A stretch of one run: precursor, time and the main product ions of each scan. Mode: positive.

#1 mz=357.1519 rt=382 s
pico 80.9686 intens. 4; pico 91.0573 intens. 5; pico 105.0316 intens. 21; pico 116.0482 intens. 4; pico 119.0466 intens. 17; pico 150.0979 intens. 3; pico 163.0731 intens. 100; pico 163.1164 intens. 4; pico 164.0817 intens. 7; pico 165.0120 intens. 3; pico 177.0903 intens. 26; pico 178.0910 intens. 4; pico 179.0981 intens. 3; pico 229.1147 intens. 4; pico 229.2019 intens. 4; pico 231.1656 intens. 3; pico 235.1028 intens. 3; pico 254.1356 intens. 4; pico 266.0269 intens. 4; pico 279.2324 intens. 4; pico 291.0432 intens. 5; pico 293.0423 intens. 5; pico 294.0470 intens. 4; pico 298.2635 intens. 3; pico 313.2951 intens. 4; pico 315.1770 intens. 3; pico 319.2162 intens. 6; pico 332.3105 intens. 3; pico 338.3386 intens. 6; pico 339.3544 intens. 4; pico 354.2591 intens. 4; pico 355.2782 intens. 9

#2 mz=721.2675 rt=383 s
pico 105.0313 intens. 19; pico 106.0365 intens. 5; pico 107.0852 intens. 5; pico 115.1120 intens. 5; pico 175.0962 intens. 5; pico 177.0886 intens. 30; pico 189.1118 intens. 5; pico 199.1105 intens. 5; pico 201.1095 intens. 13; pico 261.1112 intens. 5; pico 268.7904 intens. 7; pico 273.1641 intens. 5; pico 295.6870 intens. 5; pico 309.1843 intens. 5; pico 326.9611 intens. 5; pico 341.2676 intens. 8; pico 342.2707 intens. 7; pico 365.1330 intens. 90; pico 366.1371 intens. 29; pico 377.1967 intens. 6; pico 378.1965 intens. 7; pico 379.1497 intens. 100; pico 380.1528 intens. 37; pico 381.1095 intens. 12; pico 398.1701 intens. 6; pico 401.2169 intens. 19; pico 441.2574 intens. 5; pico 442.3564 intens. 5; pico 529.2564 intens. 7; pico 577.2996 intens. 18; pico 578.3021 intens. 5; pico 678.4292 intens. 6; pico 698.2500 intens. 6; pico 705.3486 intens. 8; pico 705.4876 intens. 10; pico 706.4788 intens. 6

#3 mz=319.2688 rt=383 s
pico 113.0248 intens. 60; pico 150.0652 intens. 64; pico 151.0640 intens. 49; pico 151.0987 intens. 100; pico 164.9941 intens. 43; pico 167.1360 intens. 40; pico 196.9897 intens. 40; pico 217.0537 intens. 47; pico 249.1369 intens. 40; pico 251.9881 intens. 45; pico 258.2246 intens. 47; pico 265.2460 intens. 43; pico 317.1987 intens. 94

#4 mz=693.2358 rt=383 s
pico 119.0834 intens. 7; pico 129.0668 intens. 8; pico 133.0842 intens. 7; pico 137.0607 intens. 7; pico 149.1325 intens. 8; pico 171.0344 intens. 7; pico 177.1087 intens. 7; pico 181.1538 intens. 7; pico 199.1246 intens. 9; pico 208.1316 intens. 7; pico 211.0935 intens. 6; pico 215.8515 intens. 7; pico 241.1404 intens. 7; pico 243.1513 intens. 14; pico 270.1252 intens. 8; pico 276.1982 intens. 7; pico 277.1631 intens. 7; pico 286.1551 intens. 7; pico 323.1758 intens. 7; pico 337.1006 intens. 55; pico 338.1053 intens. 18; pico 349.2033 intens. 7; pico 353.2012 intens. 10; pico 365.1301 intens. 9; pico 379.1483 intens. 100; pico 380.1488 intens. 29; pico 381.1537 intens. 13; pico 398.1304 intens. 7; pico 423.2160 intens. 7; pico 465.2934 intens. 7; pico 641.4299 intens. 7; pico 673.4257 intens. 7; pico 677.4456 intens. 10; pico 682.9701 intens. 7; pico 690.5277 intens. 7; pico 691.3880 intens. 7

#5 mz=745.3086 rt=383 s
pico 99.0831 intens. 34; pico 111.0398 intens. 38; pico 117.0699 intens. 32; pico 129.0569 intens. 36; pico 134.0883 intens. 31; pico 151.1495 intens. 34; pico 175.0725 intens. 31; pico 177.0890 intens. 86; pico 178.0910 intens. 52; pico 179.0938 intens. 43; pico 183.1082 intens. 34; pico 199.1273 intens. 32; pico 201.1100 intens. 84; pico 220.0987 intens. 40; pico 227.1243 intens. 35; pico 275.2004 intens. 34; pico 345.1229 intens. 49; pico 365.1304 intens. 91; pico 369.1584 intens. 47; pico 377.1963 intens. 57; pico 379.1502 intens. 100; pico 381.1540 intens. 31; pico 401.2210 intens. 43; pico 401.2643 intens. 43; pico 403.2323 intens. 40; pico 458.2993 intens. 32; pico 470.3589 intens. 35; pico 570.2205 intens. 32; pico 577.3138 intens. 35; pico 623.2997 intens. 60; pico 642.3867 intens. 32; pico 727.5023 intens. 48; pico 741.3772 intens. 75; pico 742.3923 intens. 34; pico 743.4197 intens. 44; pico 743.4770 intens. 34

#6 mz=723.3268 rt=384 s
pico 105.0312 intens. 6; pico 111.0413 intens. 7; pico 137.0993 intens. 6; pico 142.0825 intens. 5; pico 177.0902 intens. 37; pico 200.7944 intens. 5; pico 201.1094 intens. 29; pico 201.9879 intens. 5; pico 202.1094 intens. 7; pico 243.0985 intens. 7; pico 273.1659 intens. 8; pico 292.1625 intens. 5; pico 353.2118 intens. 6; pico 365.1324 intens. 98; pico 366.1346 intens. 28; pico 367.1394 intens. 7; pico 377.1947 intens. 30; pico 378.1971 intens. 9; pico 379.1500 intens. 100; pico 379.2788 intens. 5; pico 380.1540 intens. 22; pico 381.1047 intens. 10; pico 381.1548 intens. 8; pico 401.2127 intens. 24; pico 402.2212 intens. 5; pico 441.2739 intens. 7; pico 529.2635 intens. 7; pico 530.2667 intens. 5; pico 577.3029 intens. 23; pico 578.2947 intens. 21; pico 601.3168 intens. 7; pico 641.3466 intens. 6; pico 705.3524 intens. 19; pico 705.4595 intens. 12; pico 706.4724 intens. 7; pico 721.4775 intens. 8

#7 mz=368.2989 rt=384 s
pico 96.0842 intens. 5; pico 106.0841 intens. 15; pico 107.0811 intens. 5; pico 131.9809 intens. 4; pico 159.1200 intens. 4; pico 160.0945 intens. 4; pico 177.0869 intens. 8; pico 183.1366 intens. 5; pico 203.1792 intens. 4; pico 227.1237 intens. 5; pico 232.8250 intens. 4; pico 243.1016 intens. 5; pico 244.1070 intens. 4; pico 245.1269 intens. 6; pico 260.0424 intens. 4; pico 273.2218 intens. 4; pico 302.2873 intens. 5; pico 307.2592 intens. 4; pico 308.2655 intens. 4; pico 309.2681 intens. 4; pico 324.3455 intens. 6; pico 326.9645 intens. 4; pico 339.1956 intens. 5; pico 345.2124 intens. 5; pico 351.1592 intens. 4; pico 354.2321 intens. 6; pico 365.1381 intens. 10; pico 366.1360 intens. 100; pico 366.2541 intens. 4; pico 366.2970 intens. 6; pico 366.3720 intens. 4

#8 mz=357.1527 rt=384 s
pico 92.0601 intens. 3; pico 104.8829 intens. 3; pico 105.0320 intens. 33; pico 119.0470 intens. 20; pico 133.0979 intens. 3; pico 163.0733 intens. 100; pico 164.0771 intens. 5; pico 169.0459 intens. 3; pico 177.0889 intens. 21; pico 178.0885 intens. 7; pico 183.1339 intens. 3; pico 195.1162 intens. 3; pico 197.0148 intens. 3; pico 197.0985 intens. 4; pico 259.0431 intens. 4; pico 293.0450 intens. 4; pico 302.2147 intens. 3; pico 303.2317 intens. 3; pico 309.3310 intens. 3; pico 319.1318 intens. 3; pico 319.2228 intens. 5; pico 328.1808 intens. 3; pico 331.3109 intens. 3; pico 332.1944 intens. 3; pico 338.3378 intens. 12; pico 355.1099 intens. 6; pico 355.2763 intens. 16

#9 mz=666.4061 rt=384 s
pico 98.9829 intens. 6; pico 124.9998 intens. 11; pico 133.0865 intens. 7; pico 139.1095 intens. 6; pico 163.0714 intens. 6; pico 166.0633 intens. 7; pico 184.0716 intens. 100; pico 185.0731 intens. 14; pico 193.1267 intens. 7; pico 195.1385 intens. 7; pico 221.1353 intens. 6; pico 254.1356 intens. 7; pico 259.1392 intens. 6; pico 267.1436 intens. 7; pico 351.2450 intens. 6; pico 357.1663 intens. 7; pico 364.7870 intens. 7; pico 365.1318 intens. 32; pico 366.1360 intens. 19; pico 367.1335 intens. 18; pico 367.2444 intens. 10; pico 368.2472 intens. 10; pico 371.1598 intens. 8; pico 371.2089 intens. 8; pico 384.1917 intens. 7; pico 415.0511 intens. 7; pico 438.2222 intens. 7; pico 452.2841 intens. 6; pico 515.2641 intens. 6; pico 629.3707 intens. 8; pico 631.4305 intens. 8; pico 632.4334 intens. 9; pico 651.4460 intens. 6; pico 656.3597 intens. 6; pico 660.4562 intens. 8; pico 664.4498 intens. 10

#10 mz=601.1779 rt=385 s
pico 105.0328 intens. 18; pico 106.0387 intens. 14; pico 121.0658 intens. 12; pico 131.0667 intens. 13; pico 133.0888 intens. 14; pico 141.1169 intens. 13; pico 142.0751 intens. 13; pico 155.0981 intens. 13; pico 157.1076 intens. 15; pico 157.1575 intens. 11; pico 181.0896 intens. 11; pico 193.0820 intens. 13; pico 221.1235 intens. 12; pico 234.0865 intens. 13; pico 237.0792 intens. 12; pico 245.0585 intens. 10; pico 253.1003 intens. 13; pico 255.0651 intens. 12; pico 261.1035 intens. 19; pico 265.1651 intens. 14; pico 274.9994 intens. 10; pico 283.1463 intens. 10; pico 283.2584 intens. 14; pico 315.2229 intens. 10; pico 317.7128 intens. 12; pico 319.2248 intens. 15; pico 341.1024 intens. 12; pico 352.1025 intens. 10; pico 355.2845 intens. 11; pico 365.1336 intens. 100; pico 366.1349 intens. 30; pico 378.8559 intens. 13; pico 385.3083 intens. 10; pico 543.1981 intens. 14; pico 583.4232 intens. 11; pico 593.9584 intens. 14

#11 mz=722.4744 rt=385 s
pico 103.0746 intens. 5; pico 133.0840 intens. 6; pico 135.0824 intens. 6; pico 149.0572 intens. 6; pico 169.0873 intens. 5; pico 173.1444 intens. 5; pico 177.0899 intens. 12; pico 205.0141 intens. 5; pico 211.9262 intens. 5; pico 220.0575 intens. 5; pico 227.1268 intens. 6; pico 229.1237 intens. 5; pico 239.0886 intens. 5; pico 243.1513 intens. 5; pico 247.2025 intens. 9; pico 253.1920 intens. 5; pico 265.1651 intens. 10; pico 307.1670 intens. 6; pico 330.7322 intens. 6; pico 331.2144 intens. 5; pico 337.0993 intens. 8; pico 365.1334 intens. 53; pico 366.1356 intens. 15; pico 367.1324 intens. 7; pico 368.3804 intens. 6; pico 379.1489 intens. 100; pico 380.1523 intens. 23; pico 381.1063 intens. 6; pico 381.1564 intens. 10; pico 396.1929 intens. 5; pico 466.2545 intens. 10; pico 481.2091 intens. 5; pico 501.2531 intens. 5; pico 572.2735 intens. 5; pico 695.4107 intens. 6; pico 705.4748 intens. 18

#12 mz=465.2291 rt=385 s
pico 105.0316 intens. 7; pico 176.0947 intens. 4; pico 177.1099 intens. 5; pico 177.1622 intens. 4; pico 191.0443 intens. 5; pico 197.1321 intens. 4; pico 215.0811 intens. 4; pico 215.1336 intens. 5; pico 221.1333 intens. 4; pico 222.1595 intens. 4; pico 261.1433 intens. 4; pico 283.1697 intens. 7; pico 285.0665 intens. 4; pico 297.2137 intens. 4; pico 301.2651 intens. 4; pico 314.7007 intens. 4; pico 319.2811 intens. 5; pico 337.2761 intens. 6; pico 363.3053 intens. 4; pico 364.3109 intens. 4; pico 365.3178 intens. 4; pico 371.2249 intens. 4; pico 384.1683 intens. 4; pico 385.2898 intens. 100; pico 386.2907 intens. 20; pico 387.2923 intens. 6; pico 388.3022 intens. 4; pico 401.1431 intens. 4; pico 403.1636 intens. 4; pico 404.1729 intens. 4; pico 404.3230 intens. 4; pico 447.2749 intens. 4; pico 451.3484 intens. 4; pico 455.0578 intens. 4; pico 463.3017 intens. 24; pico 463.3617 intens. 6

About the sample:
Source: Homo sapiens
Instrument: maXis
Study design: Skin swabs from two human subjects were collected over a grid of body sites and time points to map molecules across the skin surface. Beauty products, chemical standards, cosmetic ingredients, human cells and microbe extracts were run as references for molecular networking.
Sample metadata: material: skin swab
Project: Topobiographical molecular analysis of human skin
